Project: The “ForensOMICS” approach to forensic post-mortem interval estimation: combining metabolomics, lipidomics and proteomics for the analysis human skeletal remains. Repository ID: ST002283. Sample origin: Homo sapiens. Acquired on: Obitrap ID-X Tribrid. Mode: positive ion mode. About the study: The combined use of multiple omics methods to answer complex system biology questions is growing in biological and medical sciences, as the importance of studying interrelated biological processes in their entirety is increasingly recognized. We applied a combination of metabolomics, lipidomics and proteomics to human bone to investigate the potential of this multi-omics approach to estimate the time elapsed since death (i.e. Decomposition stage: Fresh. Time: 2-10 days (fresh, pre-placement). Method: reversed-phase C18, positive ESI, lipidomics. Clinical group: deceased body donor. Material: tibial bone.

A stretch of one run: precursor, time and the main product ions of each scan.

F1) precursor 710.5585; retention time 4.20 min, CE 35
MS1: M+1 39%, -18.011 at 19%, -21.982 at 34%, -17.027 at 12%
M/Z height
81.070 33
87.045 50
89.060 73
95.086 44
109.102 30
121.102 36
133.087 41
134.090 28
213.925 27
339.293 46
341.310 48
409.262 36
493.394 36
521.462 57
529.482 30
561.457 44
629.480 36
710.565 100

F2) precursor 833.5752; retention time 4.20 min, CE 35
M/Z height
89.060 8
92.980 3
105.912 4
133.086 7
156.938 7
171.058 6
309.917 7
374.066 7
661.467 11
689.464 8
767.868 9
775.721 10
833.586 100

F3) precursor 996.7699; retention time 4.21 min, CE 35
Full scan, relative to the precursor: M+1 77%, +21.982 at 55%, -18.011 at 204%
M/Z height
105.070 51
107.085 47
109.101 100
119.086 31
121.101 37
131.086 51
133.101 51
135.117 62
147.117 42
149.133 55
265.253 52
275.201 55
277.216 89
293.212 90
332.051 49
493.391 64
615.503 64
731.266 55

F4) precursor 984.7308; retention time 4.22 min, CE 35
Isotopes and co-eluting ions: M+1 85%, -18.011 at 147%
M/Z height
105.070 3
107.086 3
109.101 3
113.008 3
124.062 4
125.096 4
136.892 3
151.112 5
170.150 3
193.123 4
209.864 4
232.837 4
293.212 6
344.245 4
364.809 4
471.105 4
552.993 4
984.721 100

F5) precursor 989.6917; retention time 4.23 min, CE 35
M/Z height
120.989 8
219.169 14
317.696 13
319.851 15
379.139 12
486.922 13
617.204 14
629.479 16
630.478 14
669.523 15
674.992 13
840.863 14
901.595 15
971.677 13
989.690 100

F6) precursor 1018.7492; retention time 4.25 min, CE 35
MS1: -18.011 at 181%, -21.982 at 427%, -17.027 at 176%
M/Z height
112.987 11
119.994 11
133.041 14
167.954 15
182.053 17
232.269 19
239.061 15
274.845 18
284.926 16
415.937 20
462.712 19
490.990 22
1018.745 100

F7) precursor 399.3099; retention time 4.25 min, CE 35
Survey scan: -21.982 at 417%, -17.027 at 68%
M/Z height
71.086 6
93.922 5
122.090 5
197.140 6
239.132 5
324.381 6
399.310 100

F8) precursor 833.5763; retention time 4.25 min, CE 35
M/Z height
89.060 40
94.054 28
121.101 31
133.101 44
147.861 44
167.796 41
207.177 50
231.983 47
245.890 48
307.737 49
365.291 46
661.465 100
816.611 58

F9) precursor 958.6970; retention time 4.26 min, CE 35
M/Z height
97.020 2
147.842 3
277.217 5
293.212 5
294.044 4
376.889 5
487.490 3
493.206 4
526.048 3
627.462 5
628.465 6
644.459 4
668.540 3
905.692 5
958.707 100

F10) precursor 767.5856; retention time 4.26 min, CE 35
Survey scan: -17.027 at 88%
M/Z height
95.085 66
104.032 56
128.942 59
129.982 60
207.900 76
233.267 84
269.830 83
281.307 100
293.211 94
367.757 98
475.661 90

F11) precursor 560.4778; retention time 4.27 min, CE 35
M/Z height
117.904 79
123.139 81
175.051 78
267.225 86
314.800 100
369.904 85
518.723 79

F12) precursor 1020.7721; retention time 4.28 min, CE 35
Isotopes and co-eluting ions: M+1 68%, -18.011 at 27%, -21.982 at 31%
M/Z height
105.070 37
107.086 64
109.101 44
145.101 33
147.118 31
173.133 30
273.184 35
275.200 33
277.217 49
286.322 32
293.213 45
558.326 37
576.279 38
587.509 32
613.483 53
629.485 36
835.234 32
1020.758 100

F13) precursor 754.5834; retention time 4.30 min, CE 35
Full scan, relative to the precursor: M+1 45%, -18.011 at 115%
M/Z height
95.086 40
177.113 45
201.778 39
213.112 44
288.135 54
293.212 100
301.706 40
311.260 39
376.736 42
393.983 40
403.366 40
435.776 39
447.133 45
467.339 59
469.354 41
505.390 45
563.463 46
605.479 73

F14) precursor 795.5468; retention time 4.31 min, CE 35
M/Z height
107.085 5
109.101 10
110.143 5
118.880 5
170.118 8
410.240 8
468.378 12
721.418 8
795.546 100

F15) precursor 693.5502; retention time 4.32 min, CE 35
M/Z height
87.021 80
88.111 76
239.222 94
482.701 100

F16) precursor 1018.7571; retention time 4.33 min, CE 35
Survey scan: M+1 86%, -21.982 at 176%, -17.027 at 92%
M/Z height
100.045 12
103.059 14
107.964 12
137.016 16
157.102 24
202.815 21
207.763 23
235.882 18
256.907 22
293.210 24
323.665 20
495.528 22
571.125 25
704.743 26
912.319 32
1016.086 22
1018.749 100

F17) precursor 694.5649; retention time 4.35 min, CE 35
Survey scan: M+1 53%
M/Z height
133.086 19
255.249 19
275.203 17
277.842 19
293.212 92
296.752 20
339.291 74
349.209 18
367.248 29
506.954 18
536.313 22
563.744 19
631.495 100

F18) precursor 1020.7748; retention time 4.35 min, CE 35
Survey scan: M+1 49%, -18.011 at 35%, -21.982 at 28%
M/Z height
105.070 59
107.085 28
109.101 42
173.134 26
176.971 31
241.857 30
277.217 43
293.211 32
400.192 29
486.662 31
514.047 32
596.425 30
629.483 31
726.172 29
735.007 33
889.688 32
1003.718 37
1020.763 100

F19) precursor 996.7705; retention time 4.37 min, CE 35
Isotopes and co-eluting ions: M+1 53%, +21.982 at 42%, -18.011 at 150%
M/Z height
109.101 71
172.919 71
195.139 61
239.130 67
275.201 88
277.220 83
293.213 67
329.949 62
339.290 63
471.689 65
493.389 100
540.598 72
547.543 77
615.498 93
756.916 68
807.616 69
808.660 69
965.000 72

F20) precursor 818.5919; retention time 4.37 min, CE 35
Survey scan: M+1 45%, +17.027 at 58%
M/Z height
89.060 2
125.000 4
170.118 2
184.074 100
242.281 2
251.286 2
277.218 3
293.212 6
419.914 2
494.909 3
561.342 3
653.057 2
730.505 6
784.592 10
800.593 3
818.596 27

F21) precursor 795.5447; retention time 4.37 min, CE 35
M/Z height
93.070 6
95.882 5
107.086 6
109.101 7
114.950 5
150.190 7
196.943 8
221.952 8
275.201 10
275.886 8
293.211 10
327.320 7
553.317 8
554.869 8
598.029 8
638.482 9
783.476 10
795.545 100

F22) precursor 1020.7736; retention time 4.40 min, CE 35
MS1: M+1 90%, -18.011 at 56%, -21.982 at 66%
M/Z height
103.949 46
106.126 50
121.102 63
135.117 61
171.931 92
186.199 72
311.204 74
320.357 84
358.778 87
518.020 88
833.850 99
903.604 100

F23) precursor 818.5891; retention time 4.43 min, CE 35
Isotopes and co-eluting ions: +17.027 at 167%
M/Z height
89.060 4
90.956 3
107.086 3
125.000 5
133.086 9
184.074 100
280.934 6
293.212 10
370.889 6
416.503 5
504.371 7
558.091 5
784.587 12
818.592 95

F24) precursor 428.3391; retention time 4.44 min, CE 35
M/Z height
69.995 79
84.105 70
89.060 100
137.039 81
309.172 82

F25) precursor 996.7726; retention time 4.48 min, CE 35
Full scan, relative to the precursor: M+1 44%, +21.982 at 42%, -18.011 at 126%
M/Z height
107.086 70
109.101 100
121.101 44
125.096 37
133.101 45
135.117 34
149.133 58
163.112 53
275.201 63
277.217 62
293.212 57
336.250 43
493.390 58
518.988 44
615.500 59
754.676 47
829.664 45
943.068 51

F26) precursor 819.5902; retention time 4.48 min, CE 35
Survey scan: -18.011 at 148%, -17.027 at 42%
M/Z height
89.059 3
117.109 3
119.895 4
124.999 4
149.849 4
152.850 4
179.923 4
184.074 69
185.077 10
316.112 4
323.834 5
382.707 5
494.391 6
819.595 100

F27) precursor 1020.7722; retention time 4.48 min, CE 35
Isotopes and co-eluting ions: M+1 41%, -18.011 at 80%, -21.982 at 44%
M/Z height
154.826 54
159.053 47
192.961 61
268.330 59
276.080 65
277.217 100
456.906 67
631.491 78

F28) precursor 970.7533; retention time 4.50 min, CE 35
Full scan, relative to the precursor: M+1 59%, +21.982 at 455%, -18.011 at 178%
M/Z height
102.955 36
109.101 63
121.101 50
122.087 42
132.925 48
158.872 44
163.136 47
227.128 54
249.247 51
263.787 52
277.216 100
284.962 54
293.213 78
317.791 60
372.877 54
502.872 57
714.109 56

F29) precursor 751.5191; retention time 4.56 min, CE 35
M/Z height
93.900 2
95.855 2
99.131 2
111.015 2
184.074 4
208.939 3
217.998 3
268.818 4
278.846 3
455.132 4
737.651 5
751.522 100

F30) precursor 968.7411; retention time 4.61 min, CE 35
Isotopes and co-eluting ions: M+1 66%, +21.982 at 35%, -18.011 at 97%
M/Z height
107.086 56
109.101 91
119.086 51
123.117 46
133.086 88
133.101 52
147.117 45
151.112 45
220.975 52
293.212 100
491.377 57
507.407 70
511.308 57
590.231 46
605.477 61
621.312 49
849.702 53
912.995 59

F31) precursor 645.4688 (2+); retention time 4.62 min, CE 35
M/Z height
173.456 3
647.487 100

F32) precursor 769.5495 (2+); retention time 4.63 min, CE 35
M/Z height
133.086 39
137.625 8
151.717 8
172.765 8
173.459 100
177.112 34
227.128 11
239.019 8
240.540 8
253.591 10
343.687 9
350.582 9
456.341 11
581.601 10
680.621 10
769.544 15
1214.666 10
1248.000 10

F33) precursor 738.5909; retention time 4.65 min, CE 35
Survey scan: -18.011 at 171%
M/Z height
89.107 51
243.722 48
293.212 66
329.384 60
375.402 60
409.296 62
475.183 61
538.715 67
561.453 100
689.824 74

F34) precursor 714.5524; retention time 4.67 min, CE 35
M/Z height
81.071 97
97.882 71
129.156 65
147.921 77
165.016 64
199.147 83
227.856 86
283.266 100
313.277 99
380.334 91
434.001 73
496.577 70
535.447 65
689.461 76

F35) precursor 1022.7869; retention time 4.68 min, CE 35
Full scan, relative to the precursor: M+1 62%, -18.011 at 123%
M/Z height
107.086 76
109.101 62
126.111 44
133.101 50
145.101 51
147.117 63
239.819 62
272.337 69
277.217 100
286.216 61
293.212 69
362.878 69
613.488 85
615.498 91
629.476 96
693.462 67
788.112 71
1022.796 76

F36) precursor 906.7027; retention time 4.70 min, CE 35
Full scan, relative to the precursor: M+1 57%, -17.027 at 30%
M/Z height
93.070 56
95.085 58
109.101 35
121.102 45
126.126 40
133.086 53
135.117 87
141.830 48
201.152 47
259.208 65
293.211 95
301.838 69
312.390 53
440.372 60
559.435 100
643.455 62
787.946 62
888.690 76

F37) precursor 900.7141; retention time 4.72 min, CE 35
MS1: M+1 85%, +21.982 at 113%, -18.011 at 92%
M/Z height
93.070 67
106.852 42
109.101 100
110.859 44
141.986 51
209.153 65
227.128 85
227.770 57
277.217 70
278.335 57
313.274 72
346.970 61
399.238 99
467.373 74
483.371 98
637.467 79

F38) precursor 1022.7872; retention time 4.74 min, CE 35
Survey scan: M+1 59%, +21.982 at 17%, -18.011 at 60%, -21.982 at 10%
M/Z height
105.070 76
109.101 100
121.101 83
131.086 56
133.101 52
145.102 67
147.117 67
177.128 57
261.222 77
277.217 90
293.211 89
491.374 65
507.371 49
591.964 48
615.501 60
629.478 70
822.371 56
1022.793 70

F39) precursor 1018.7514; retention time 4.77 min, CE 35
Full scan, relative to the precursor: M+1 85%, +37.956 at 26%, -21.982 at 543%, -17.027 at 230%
M/Z height
105.070 37
107.085 57
109.101 66
112.152 46
121.101 49
129.902 50
131.086 44
131.107 46
133.101 56
149.133 79
237.226 46
275.201 70
293.211 100
305.959 65
342.123 50
674.502 67
844.598 79
1000.726 73

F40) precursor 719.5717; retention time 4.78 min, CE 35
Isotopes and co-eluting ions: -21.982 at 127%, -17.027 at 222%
M/Z height
86.097 9
125.001 6
184.075 100
465.350 5

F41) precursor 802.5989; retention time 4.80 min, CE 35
M/Z height
93.070 3
95.086 4
97.101 2
109.101 4
125.000 6
133.086 3
170.118 5
184.074 100
277.217 3
283.264 3
313.274 4
453.358 3
467.373 3
511.361 3
570.043 2
714.490 6
734.566 5
784.589 30

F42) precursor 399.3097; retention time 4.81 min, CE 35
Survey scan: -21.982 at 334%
M/Z height
71.086 2
100.129 1
101.060 1
103.085 1
129.054 2
179.783 1
296.295 2
341.749 1
399.309 100

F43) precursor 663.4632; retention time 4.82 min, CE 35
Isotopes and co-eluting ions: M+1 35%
M/Z height
88.036 1
96.970 1
99.028 1
275.735 1
283.229 1
327.079 3
383.144 5
439.206 6
495.269 10
551.331 5
573.439 1
607.395 7
645.474 1
663.469 100

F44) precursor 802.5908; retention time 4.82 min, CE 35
M/Z height
95.086 7
109.101 4
125.000 6
135.080 3
170.118 4
184.074 100
277.217 4
313.274 7
336.222 4
343.215 3
439.342 4
508.400 4
520.368 4
584.193 3
591.502 3
734.567 6
784.587 20
802.589 77

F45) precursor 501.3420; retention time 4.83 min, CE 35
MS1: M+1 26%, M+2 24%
M/Z height
94.863 3
117.092 4
180.853 3
188.086 3
329.885 4
341.847 3
443.334 4
492.695 3
501.341 100

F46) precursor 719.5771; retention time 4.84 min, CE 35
M/Z height
86.097 13
99.874 3
122.894 3
125.001 5
166.175 3
176.200 4
184.075 100
292.113 3
348.340 3
350.399 3
433.245 3
465.352 4
547.473 4
587.469 4
701.566 4

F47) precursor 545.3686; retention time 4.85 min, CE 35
M/Z height
81.074 3
89.060 3
191.991 3
223.909 3
278.223 3
327.979 4
332.995 3
360.929 3
545.367 100

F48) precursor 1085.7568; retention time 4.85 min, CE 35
M/Z height
114.057 2
114.089 2
139.873 3
144.165 3
153.065 2
172.861 3
185.935 3
201.978 3
235.267 3
244.308 3
254.776 3
260.316 3
286.804 4
399.026 3
551.498 4
1085.755 100

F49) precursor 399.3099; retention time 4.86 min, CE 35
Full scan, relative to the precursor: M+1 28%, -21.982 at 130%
M/Z height
75.977 2
95.040 2
98.079 1
101.060 2
129.055 2
133.846 1
154.019 2
271.245 2
399.309 100

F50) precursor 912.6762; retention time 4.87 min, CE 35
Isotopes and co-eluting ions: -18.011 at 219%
M/Z height
93.070 53
95.086 66
105.070 41
109.101 76
119.086 47
133.101 63
135.117 49
149.133 45
180.845 40
227.129 71
228.144 45
277.217 70
350.987 45
357.964 50
363.445 55
493.390 100
503.376 66
824.366 62

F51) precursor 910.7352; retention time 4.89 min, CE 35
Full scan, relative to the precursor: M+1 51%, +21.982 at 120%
M/Z height
93.070 66
95.086 100
109.101 58
121.101 48
131.086 52
193.123 54
277.217 62
293.211 59
503.376 52
505.389 68
533.419 68
535.436 67
545.459 91
579.025 59
605.476 49
702.505 53
839.678 59
892.729 74

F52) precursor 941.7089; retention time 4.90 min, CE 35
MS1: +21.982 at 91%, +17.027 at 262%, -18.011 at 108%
M/Z height
95.049 3
109.101 3
113.952 3
114.863 3
151.112 4
265.300 4
341.102 4
344.689 4
461.150 5
510.945 6
585.563 5
629.473 7
705.149 5
941.702 100

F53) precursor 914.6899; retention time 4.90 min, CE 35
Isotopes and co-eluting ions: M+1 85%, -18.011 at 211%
M/Z height
93.070 56
118.856 45
130.994 49
134.981 45
136.965 45
140.964 46
141.175 48
181.100 53
185.910 55
253.201 61
264.123 71
265.914 56
282.886 59
353.230 68
488.513 65
577.840 87
619.453 91
661.465 100

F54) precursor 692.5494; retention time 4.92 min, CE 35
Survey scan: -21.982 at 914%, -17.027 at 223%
M/Z height
168.815 16
184.074 100
185.077 28
242.140 15
629.484 17
657.504 18

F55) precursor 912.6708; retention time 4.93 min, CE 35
M/Z height
93.070 13
95.086 18
105.070 11
109.102 9
119.086 12
121.101 14
125.096 9
220.090 12
552.324 15
912.665 100

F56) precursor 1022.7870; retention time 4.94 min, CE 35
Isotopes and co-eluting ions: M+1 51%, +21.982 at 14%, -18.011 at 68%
M/Z height
105.070 93
109.101 82
127.035 61
134.149 73
138.035 78
160.172 70
181.782 82
371.105 93
681.306 100
1003.461 96

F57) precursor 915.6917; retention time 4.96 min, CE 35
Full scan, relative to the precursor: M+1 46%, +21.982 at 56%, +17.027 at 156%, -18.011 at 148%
M/Z height
95.086 3
112.982 3
149.951 4
187.896 5
247.036 5
291.021 4
385.090 5
520.746 5
552.149 6
554.329 5
687.480 6
915.687 100

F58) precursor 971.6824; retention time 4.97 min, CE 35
M/Z height
107.086 4
109.101 4
119.086 4
120.019 4
120.101 4
124.985 4
136.875 4
182.210 5
277.217 6
307.998 5
335.220 6
589.486 8
599.742 7
824.422 7
883.586 14
971.680 100

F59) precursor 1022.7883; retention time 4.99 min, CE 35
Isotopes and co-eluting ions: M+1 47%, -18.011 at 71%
M/Z height
109.101 92
125.096 77
133.102 65
197.109 78
273.055 92
277.216 91
293.212 86
580.060 100

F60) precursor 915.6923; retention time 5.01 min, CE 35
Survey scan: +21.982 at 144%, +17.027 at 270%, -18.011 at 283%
M/Z height
108.947 4
114.918 4
136.179 5
173.948 6
177.889 4
188.241 5
207.927 5
221.250 6
253.947 6
518.557 6
673.504 6
915.687 100

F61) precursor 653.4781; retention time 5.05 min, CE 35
M/Z height
83.086 5
89.060 6
147.029 3
181.131 3
205.055 4
235.835 4
317.210 9
338.278 6
374.162 4
590.488 12
599.208 3
617.510 4
618.521 7
653.477 100

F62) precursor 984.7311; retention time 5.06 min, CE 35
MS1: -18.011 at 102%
M/Z height
109.101 4
157.101 2
277.217 5
293.212 3
313.275 2
467.377 3
517.350 2
589.483 3
627.459 2
629.478 3
656.499 3
702.471 4
854.586 3
868.601 2
878.623 3
896.629 4
966.712 5
984.721 100

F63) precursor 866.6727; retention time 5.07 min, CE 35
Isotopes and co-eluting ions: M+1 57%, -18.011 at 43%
M/Z height
93.070 62
95.086 100
109.101 75
121.101 38
133.102 54
135.117 70
150.985 38
171.790 41
261.223 48
340.070 46
410.035 54
440.822 47
518.921 54
540.393 59
561.889 46
635.504 52
674.710 57
690.200 50

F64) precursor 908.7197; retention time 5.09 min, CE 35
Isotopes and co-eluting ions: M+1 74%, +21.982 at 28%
M/Z height
93.070 47
95.086 100
109.101 79
114.964 45
121.101 58
123.117 46
133.101 45
135.117 63
138.059 41
149.097 41
173.212 48
277.217 61
349.690 56
405.162 56
545.462 81
561.456 75
794.939 58
839.673 73

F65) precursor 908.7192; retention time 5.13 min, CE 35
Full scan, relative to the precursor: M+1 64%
M/Z height
93.070 78
95.086 97
97.101 52
107.085 52
109.101 48
121.102 71
133.086 83
135.117 71
227.128 48
277.217 73
279.233 50
493.389 83
533.421 100
545.459 70
563.467 70
589.782 57
839.674 55
892.720 91

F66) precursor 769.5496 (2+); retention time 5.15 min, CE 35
M/Z height
133.086 62
135.117 6
173.459 100
177.112 26
199.126 9
221.139 14
227.128 11
309.191 7
339.720 7
341.341 10
440.346 8
455.338 8
547.475 7
562.455 9
574.495 7
761.536 6
769.547 17
1257.900 6

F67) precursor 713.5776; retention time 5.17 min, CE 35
M/Z height
81.070 22
149.892 13
172.020 13
183.127 13
240.144 15
245.854 13
362.144 16
383.336 100
446.116 14
458.818 16
480.098 15
590.734 14
629.048 14
648.430 19
697.736 16

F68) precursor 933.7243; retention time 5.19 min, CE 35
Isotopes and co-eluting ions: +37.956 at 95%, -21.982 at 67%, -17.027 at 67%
M/Z height
96.067 33
109.101 43
111.950 40
115.871 36
116.033 40
129.941 44
137.841 46
141.188 53
155.903 49
230.220 54
286.044 58
293.212 100
360.165 65
361.362 83
566.453 75
582.584 67
685.272 72
700.776 61

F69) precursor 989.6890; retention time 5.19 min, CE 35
M/Z height
277.217 47
278.219 33
293.213 30
342.782 23
459.072 20
612.473 28
613.482 27
614.488 37
629.478 32
630.481 36
646.478 33
700.110 23
719.940 20
832.675 21
892.704 29
908.707 24
964.296 25
989.687 100

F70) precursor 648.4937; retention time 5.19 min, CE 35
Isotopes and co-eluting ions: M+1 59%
M/Z height
81.070 18
130.833 14
189.959 15
216.272 16
218.794 14
275.807 14
277.216 37
329.722 17
345.211 16
357.219 17
495.165 15
613.484 100
630.478 21
648.490 91

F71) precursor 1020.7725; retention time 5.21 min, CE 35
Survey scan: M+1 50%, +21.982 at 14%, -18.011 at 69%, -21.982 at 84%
M/Z height
105.070 6
109.101 7
117.070 8
133.102 6
210.853 7
222.778 6
277.217 11
295.032 6
315.826 7
363.826 6
613.486 9
615.499 8
631.494 15
674.163 7
690.535 10
763.542 8
764.547 8
1020.776 100

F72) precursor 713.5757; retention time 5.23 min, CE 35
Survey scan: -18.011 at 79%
M/Z height
89.108 11
184.075 14
238.302 10
243.085 10
309.705 13
383.336 100
435.115 9
446.729 9
510.482 9
534.811 10
571.622 11

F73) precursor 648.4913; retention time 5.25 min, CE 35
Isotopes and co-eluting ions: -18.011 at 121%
M/Z height
143.839 22
163.091 22
256.880 21
277.217 24
327.358 20
461.336 22
546.388 35
559.397 26
560.402 32
613.485 69
648.491 100

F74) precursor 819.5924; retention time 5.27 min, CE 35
M/Z height
97.101 4
133.086 4
179.144 5
184.074 8
189.017 5
210.768 4
229.041 4
257.034 5
309.270 5
373.702 5
470.696 5
507.367 7
615.494 5
711.378 5
740.198 5
784.580 6
801.585 5
819.600 100
